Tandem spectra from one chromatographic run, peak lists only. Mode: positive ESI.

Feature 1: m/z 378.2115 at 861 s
361.2633 100
360.2726 90
115.1118 60
113.0112 59
97.0832 59
99.0768 56
248.2775 38
157.0584 36
318.1002 35
101.1253 31
123.0685 30
141.1612 29
111.1201 29
359.3441 25
155.1378 19
137.1694 19
343.2822 18
231.1494 15
320.2791 14
342.2888 14
139.0450 14
151.1043 13
132.1248 12
131.1143 11
159.0525 11
326.9763 11
171.1950 10
293.2544 10
125.1349 10
315.2218 10
129.1529 9
98.0977 9
177.1612 8
219.2353 8
179.1287 8
287.2921 8

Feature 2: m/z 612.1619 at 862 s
149.0449 100
355.0702 35
400.9848 33
281.0513 30
299.0618 27
475.0031 26
223.0638 19
147.0657 18
167.0555 17
221.0846 13
418.9946 12
341.0174 11
359.0286 10
458.9718 9
225.0435 8
285.0087 5
239.0952 4
297.0834 3
325.2731 2
91.0572 2

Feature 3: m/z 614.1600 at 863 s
149.0448 100
477.0000 30
402.9820 26
151.0416 23
357.0688 21
167.0550 19
281.0507 16
147.0655 15
355.0672 14
223.0641 13
299.0610 13
420.9922 13
283.0471 12
460.9669 12
301.0588 11
356.0707 10
150.0436 9
221.0851 8
300.0594 8
400.9823 8
361.0244 8
123.0412 7
225.0428 6
343.0188 6
282.0553 6
401.9852 6
345.3681 5
504.8094 5
296.7654 4
197.8038 4
342.0155 4
533.6188 4
255.1233 4
95.9840 3

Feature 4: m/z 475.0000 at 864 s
457.2716 100
419.2329 84
458.1927 25
456.3477 19
418.3101 16
439.3853 14
417.2892 14
363.2100 12
345.2533 8
415.2501 8
440.2407 6
123.0510 5
397.3192 5
459.0096 5
387.3258 5
255.1612 4
169.0697 4
466.0511 4
213.0611 4
399.1918 4
285.1703 4
155.1765 4
197.1344 4
414.3668 4
291.2256 4
463.4419 3
429.4072 3
361.2582 3
111.1427 3
341.1915 3
325.1789 3
375.2333 3
195.1787 3
229.1088 3
400.2764 3
433.3339 3

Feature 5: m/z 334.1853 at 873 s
317.2168 100
316.3264 60
171.1026 43
115.0835 38
169.1045 29
167.1161 28
97.1058 26
123.1368 18
99.1227 18
101.1088 16
109.1421 15
274.2198 15
149.1228 15
271.1586 11
299.2348 11
125.1651 8
141.1314 8
292.3535 8
243.1788 8
298.2311 8
246.3082 8
306.3147 7
276.0835 7
227.2292 6
165.1679 6
235.2025 6
264.7646 6
153.1883 5
204.2374 5
273.2932 5
131.1021 5
71.0893 5
260.2799 5
100.1035 5
159.1742 4
69.0900 4

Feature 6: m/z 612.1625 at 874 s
355.0702 100
223.0637 70
281.0512 67
299.0619 60
225.0430 30
285.0097 13
297.0820 7
207.0326 5
266.9992 5
149.0448 5

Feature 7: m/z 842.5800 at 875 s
824.6149 100
485.3052 44
782.4305 43
486.3845 37
785.5489 30
766.4161 30
757.3973 26
643.4001 26
807.5980 24
510.2340 21
662.5976 20
463.2035 19
408.3974 19
702.5853 18
712.7803 18
810.4780 18
433.0701 18
833.5876 17
642.4763 17
669.2407 17
587.7735 17
614.5793 17
385.2546 17
595.7138 16
524.4835 14
464.2855 13
525.4376 13
798.3226 13
786.8257 13
639.5320 13
635.6296 13
825.5568 13
692.3638 12
710.4523 11
723.7698 11
783.5638 11

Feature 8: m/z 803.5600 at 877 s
219.1885 100
220.1687 82
786.5917 47
221.1547 19
785.7523 17
730.5643 9
203.1240 7
729.7228 6
204.1285 6
784.6768 4
562.3541 3
561.2985 3
673.5771 3
617.4407 2
728.8302 2

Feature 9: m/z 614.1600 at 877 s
357.0678 100
223.0636 86
355.0694 58
283.0489 51
281.0513 47
301.0588 40
225.0583 40
299.0606 40
356.0703 28
224.0644 23
300.0605 21
282.0515 17
287.0074 9
226.0428 8
364.3448 8
471.3884 7
424.9935 7
227.0440 7
232.0998 7
175.1369 6
422.6761 5

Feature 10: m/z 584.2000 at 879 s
237.0795 100
239.0762 56
238.0802 33
313.0956 7
311.0989 5
312.0984 2

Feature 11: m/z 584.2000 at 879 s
535.1580 100
237.0721 19
239.0866 13
534.5207 11
238.0934 7
373.1045 6
313.1103 2
371.1588 2
311.2238 2

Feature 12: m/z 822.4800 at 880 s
604.4071 100
763.8060 13
804.8021 12
518.3585 11
766.6093 10
762.6766 9
386.3177 8
761.8525 7
786.4467 7
549.6434 6
702.6077 6
692.4441 5
577.5441 5
551.6728 5
494.4237 4
737.3267 4
787.4164 4
636.6465 4
184.1409 4
764.7087 3
482.3989 3
735.7350 3
300.1905 3
734.7469 3
622.7061 3
435.3430 3
693.2559 3
694.5504 3
502.4941 3
789.3977 2
479.4706 2
579.4571 2
623.4348 2
565.9603 2
476.2040 2
560.0371 2

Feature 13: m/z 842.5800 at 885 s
833.6708 100
824.8126 85
712.4597 77
825.4516 75
295.2657 64
411.2773 63
784.7710 56
538.3585 52
522.3495 51
757.1012 51
808.6111 49
184.1135 45
752.8140 44
754.8015 42
632.3457 41
782.6656 41
391.3701 39
704.5963 38
382.2678 38
359.0700 38
726.5927 37
657.5615 36
472.4281 34
614.5096 32
801.2592 31
410.2932 30
608.4191 29
477.2620 28
439.1703 28
739.5161 28
768.5192 28
639.4507 27
437.2474 26
596.4156 24
631.6760 24
662.5056 23

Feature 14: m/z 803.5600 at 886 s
219.1743 100
220.1777 85
221.1806 17
184.0734 7
716.4370 5
715.4252 3
465.7604 3
309.1025 3
696.2142 3
327.4070 3
358.8344 3
685.3912 3
146.0961 3
212.1655 2
207.8908 2
125.1326 2
223.0300 2
203.1450 2
464.5499 2
721.6725 2
115.9688 2
139.9971 2
140.0228 2

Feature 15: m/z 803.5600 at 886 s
219.1585 100
220.1634 73
786.5607 45
221.1721 16
785.5353 12
730.5053 10
784.6010 6
203.1745 5
204.2052 5
729.4698 4
562.3355 3
715.6304 3
505.4219 2
561.3278 2

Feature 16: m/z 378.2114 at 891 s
361.2401 100
115.1521 100
99.0824 92
157.0297 78
97.0743 70
248.2928 70
123.1204 66
141.0507 59
113.0058 50
318.1338 44
139.1075 31
343.1581 28
290.2020 26
316.2405 24
154.9624 23
369.6819 22
181.2052 20
109.1223 19
137.1407 18
171.1920 16
304.2312 15
183.1985 14
231.2003 13
153.1501 13
255.1949 13
306.2807 13
287.2278 12
289.3233 11
241.1688 11
152.1190 11
327.2650 10
311.3051 10
350.3459 10
264.2898 10
213.2415 9
363.1755 9

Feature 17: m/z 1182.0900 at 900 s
1164.9135 100
701.1447 47
601.1864 30
1163.6353 23
673.1511 22
1094.6169 11
573.1792 11
1165.7882 7
1123.9280 7
1095.7704 6
719.2113 6
633.4798 6
759.7540 5
1097.5327 5
1122.6866 5
926.7106 5
703.7237 4
588.9454 4
1030.5215 4
979.0035 4
1150.2384 4
831.9152 4
951.8027 4
1044.9532 4
1137.7729 3
976.9022 3
890.4575 3
1145.6556 3
889.0892 3
899.6071 3
819.4749 3
1076.8109 3
1081.5159 3
1084.9030 2
867.4335 2
830.6807 2

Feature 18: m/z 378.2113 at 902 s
248.1716 100
361.2720 99
99.0714 95
360.3267 95
115.0365 93
157.1498 77
141.1105 64
111.1384 62
113.1070 46
359.3619 40
320.2218 34
343.1906 23
176.0373 23
342.2286 22
95.1111 21
109.1372 20
142.1636 20
155.1468 20
131.0804 19
315.1057 18
85.0836 18
369.0951 17
137.0981 17
139.0653 17
195.1615 16
347.1343 15
231.1663 15
363.0792 14
319.3433 13
191.1031 13
177.1747 12
196.2010 12
332.2493 12
221.9516 11
329.2418 11
301.1707 10

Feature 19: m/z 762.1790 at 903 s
745.2080 100
744.5735 41
655.0758 28
727.1328 23
711.1074 5
743.2832 4
623.1213 4
697.0248 4
729.0436 3
639.0160 2

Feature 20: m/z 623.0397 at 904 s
534.9699 100
149.0448 29
400.9840 10
460.9509 7
147.0657 6
167.0554 5
221.0847 5
510.1875 5
418.9944 3
95.0851 3
279.1155 3
299.0624 2
434.1575 2

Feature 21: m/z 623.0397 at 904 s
535.0616 100
566.3280 25
567.3865 16
401.0189 12
605.4736 11
460.9938 9
510.2637 9
565.3521 6
604.5226 6
509.3579 4
563.3378 4
493.3416 4
511.3122 4
272.2248 3
313.2819 3
221.0814 3
606.3986 3
564.3907 3
587.3553 3
336.2019 3
335.3112 3
562.4040 2
379.2838 2
337.3783 2
321.3195 2
477.4492 2
614.0475 2
507.1772 2
271.2683 2

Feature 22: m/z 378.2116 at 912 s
360.3354 100
361.2604 69
99.0726 50
97.0727 37
248.0992 37
157.1592 36
141.1325 33
111.1493 33
113.1252 32
101.1403 23
359.3537 21
123.1003 19
231.1467 17
159.1702 16
318.2568 15
155.1460 14
287.1837 13
139.1652 12
320.3155 12
125.0466 12
137.0983 11
343.2601 10
332.0521 10
142.1256 9
336.3430 9
131.1633 9
333.2009 8
127.1039 7
342.2488 7
195.1227 7
222.1902 6
171.1177 6
277.9444 6
262.1172 5
304.2555 5
91.1248 5

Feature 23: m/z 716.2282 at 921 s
355.0703 100
237.0794 63
341.0178 40
359.0287 39
285.0098 31
281.0512 25
299.0620 19
429.0884 16
223.0638 15
149.0448 11
225.0430 10
266.9989 9
221.0842 5
371.1021 4
311.0990 4
297.0841 3
207.0306 2
163.0602 2
415.0349 2

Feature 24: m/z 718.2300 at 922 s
357.0677 100
237.0795 89
355.0702 77
356.0713 48
341.0181 35
285.0100 34
343.0157 33
281.0512 30
359.0293 29
239.0764 27
361.0270 27
149.0449 25
299.0618 23
238.0794 22
287.0061 21
431.0885 19
342.0173 18
225.0434 17
223.0634 16
360.0291 16
283.0488 14
266.9989 14
286.0099 12
184.0730 12
301.0603 8
429.0885 8
282.0540 8
300.0627 8
268.9979 6
163.0597 6
221.0848 6
207.0331 5
267.9994 5
600.1264 4
479.7118 4
672.2025 4

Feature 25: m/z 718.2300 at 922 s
669.0485 100
431.0814 59
683.2227 44
447.1338 30
429.1233 25
430.1172 21
373.0984 15
445.1366 15
357.0907 13
355.0781 11
446.1754 11
653.2268 10
371.1068 9
372.1240 6
356.0847 6
521.2180 5
297.1931 5
299.0240 4
682.2469 4
281.0339 4
652.3582 3
223.1184 3
667.6581 3
519.0985 2
283.1633 2

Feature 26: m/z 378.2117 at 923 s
360.3039 100
361.2855 81
99.0620 65
115.0569 60
248.2205 54
157.0952 49
141.1214 43
123.1182 38
101.1275 32
111.1328 31
343.1360 29
318.2430 24
95.0857 23
290.3497 21
195.1348 15
287.2263 12
109.1225 12
332.0923 11
135.1437 10
155.0719 10
142.1882 10
203.1005 10
232.1923 9
327.2762 9
231.2571 9
262.2822 9
265.1843 9
171.2045 8
153.1430 8
160.1434 8
346.4017 7
246.7250 7
289.3506 7
221.2593 7
303.3009 7
329.3664 7

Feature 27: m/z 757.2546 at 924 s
207.9981 100
549.4874 19
120.9661 17
571.4695 11
550.4923 8
572.4714 6
184.0732 4
110.0211 4
313.2734 4
209.0023 3

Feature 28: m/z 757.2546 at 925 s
207.9671 100
669.5029 68
549.5419 43
571.5670 32
670.4993 29
550.5048 24
658.5895 24
572.6157 14
659.5925 12
739.5870 9
627.3267 6
426.4062 3
615.5177 3
500.1995 3
738.5648 3
589.5657 3
209.0226 3
367.1569 2
313.3183 2
645.5642 2
323.0622 2
697.4916 2
616.6176 2
629.2466 2

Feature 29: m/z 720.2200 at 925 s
357.0683 100
237.0795 65
184.0735 51
239.0758 48
343.0141 44
358.0696 38
356.0720 34
361.0255 33
287.0050 27
359.0609 27
362.0227 26
238.0797 22
149.0443 20
286.0107 18
283.0460 18
285.0112 17
355.0708 17
360.0285 17
301.0569 16
299.0627 16
227.0397 14
281.0502 12
344.0122 12
455.4461 12
715.4018 12
363.0294 12
278.8019 11
615.7460 11
234.8021 10
375.2364 10
317.2935 10
92.9393 10
251.9877 9
113.9658 9
293.9789 9
100.0789 9

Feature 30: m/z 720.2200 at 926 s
671.3376 100
685.1953 56
431.1773 49
433.1448 35
432.2003 27
447.1899 21
670.3353 17
449.1617 16
373.0959 13
448.1393 12
357.1373 12
430.1076 10
446.5024 9
655.3044 8
375.2222 7
356.1748 7
374.1169 7
429.1696 7
445.2388 6
523.2594 5
359.2297 5
669.1822 5
358.1490 5
702.7787 4
299.0592 4
372.1919 4
701.7095 4
654.1971 3
298.1763 3
283.1417 3
371.1620 3
301.0483 3
355.1329 3
683.7238 3
621.7577 3
589.4846 3

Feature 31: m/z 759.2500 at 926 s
574.5186 100
741.6630 94
208.0919 81
699.6369 68
573.4472 66
551.5828 55
629.5283 48
661.5655 44
671.6882 41
184.0999 39
504.2779 35
740.5768 32
282.0659 30
671.0343 30
646.7446 27
697.4467 24
727.4245 23
700.6266 22
571.1655 20
559.4087 20
582.7533 19
701.5987 18
715.8026 18
279.0960 18
423.2630 18
617.6766 18
723.5408 18
660.5628 18
439.3830 17
672.7447 17
433.4175 16
517.5361 16
341.3002 16
724.6572 15
311.3837 15
367.2645 15

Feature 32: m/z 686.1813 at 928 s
449.1949 100
431.1874 58
184.0753 39
594.5312 27
340.2629 27
550.6160 26
366.3169 26
363.9240 25
499.5515 25
260.3103 25
229.2414 24
241.1250 24
153.0577 24
314.1266 24
271.8221 24
117.8840 23
465.7468 23
126.0704 21
366.3539 20

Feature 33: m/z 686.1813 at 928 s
669.3583 100
431.1689 77
668.6016 48
429.1870 37
626.6288 35
651.5786 25
667.6373 24
556.3509 23
650.9371 18
449.2888 18
627.4662 11
598.4933 11
430.1255 11
597.6911 10
323.3171 10
184.1358 9
633.3714 9
642.6694 9
339.1243 9
497.4391 9
654.2106 9
628.3066 8
343.2104 8
355.1409 8
450.4214 8
572.5219 7
545.4086 7
614.3220 7
413.2839 7
645.5089 7
453.3435 7
237.0728 7
670.1540 7
239.1607 7
573.3578 7
255.1424 7

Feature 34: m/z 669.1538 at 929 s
651.0837 100
579.0453 32
563.0693 32
637.1050 12
652.1531 11
548.9689 4
475.0660 4
539.3569 2

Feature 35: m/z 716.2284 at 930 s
355.0700 100
237.0793 66
359.0283 39
341.0176 39
285.0097 29
281.0509 21
299.0616 17
223.0633 16
429.0887 14
149.0447 13
225.0428 11
266.9989 10
221.0846 5
311.0988 5
371.1024 5
163.0600 3
297.0824 2
207.0318 2

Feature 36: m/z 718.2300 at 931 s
669.2772 100
431.1037 66
683.3098 48
447.1522 42
429.0924 31
430.0750 22
373.1125 17
668.2495 16
653.2411 14
445.1837 14
371.0908 14
357.1080 14
446.1492 13
355.0842 12
372.1225 8
356.0996 7
521.1170 6
223.1193 6
297.1655 5
299.1758 5
283.0736 4
667.1039 4
281.0673 4
298.1582 4
652.3650 3
681.9945 3
520.2177 3
519.4334 3
700.5156 2
341.0100 2
343.0021 2
431.8278 2
282.1357 2

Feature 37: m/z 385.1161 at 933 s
281.0513 100
297.0462 98
299.0619 89
149.0449 58
163.0606 47
385.1171 30
181.0713 11
147.0658 10
167.0555 10
237.0796 4
283.0305 4
225.0432 3

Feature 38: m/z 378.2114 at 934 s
360.2486 100
98.9529 96
115.0820 82
361.2330 71
97.1177 63
113.1079 58
248.2607 39
141.1512 39
111.1453 35
123.1347 33
318.2835 33
101.1263 28
359.2894 25
142.1345 24
157.0554 21
171.1531 19
343.2059 17
231.2205 17
95.0718 17
154.9227 15
311.2799 15
137.1742 12
117.0495 12
295.2467 11
218.2735 11
139.0804 11
320.2327 10
83.1023 10
316.0797 10
273.2006 10
317.3065 9
237.2179 9
192.9269 8
85.0837 8
129.1322 8
332.2024 8

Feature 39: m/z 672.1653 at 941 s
355.0699 100
281.0513 61
223.0636 59
299.0618 54
285.0092 28
225.0429 22
341.0185 19
359.0278 17
344.9758 14
415.0391 10
266.9978 8
149.0449 8
460.9531 8
221.0847 6
326.9669 4
207.0315 4
123.0418 4
255.1218 3
209.0463 3
475.0099 3
146.9019 3
499.8258 3
195.1003 3
235.8765 2
163.0561 2
146.8464 2

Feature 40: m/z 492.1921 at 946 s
237.0734 100
447.3840 25
474.4064 15
473.4636 13
475.2135 13
311.1927 10
371.1603 7
362.2497 5
385.1730 4
432.4005 4
457.3543 3
237.7308 3
460.1840 3
403.4330 2
483.4677 2
123.1298 2

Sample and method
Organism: Homo sapiens
Mass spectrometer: LTQ Orbitrap Velos
Treatment: mock infection (no virus)
Material: hepatocarcinoma cell line cells
Extract: chloroform/methanol lipid phase (MPLEx)
Time: 8 h
Method: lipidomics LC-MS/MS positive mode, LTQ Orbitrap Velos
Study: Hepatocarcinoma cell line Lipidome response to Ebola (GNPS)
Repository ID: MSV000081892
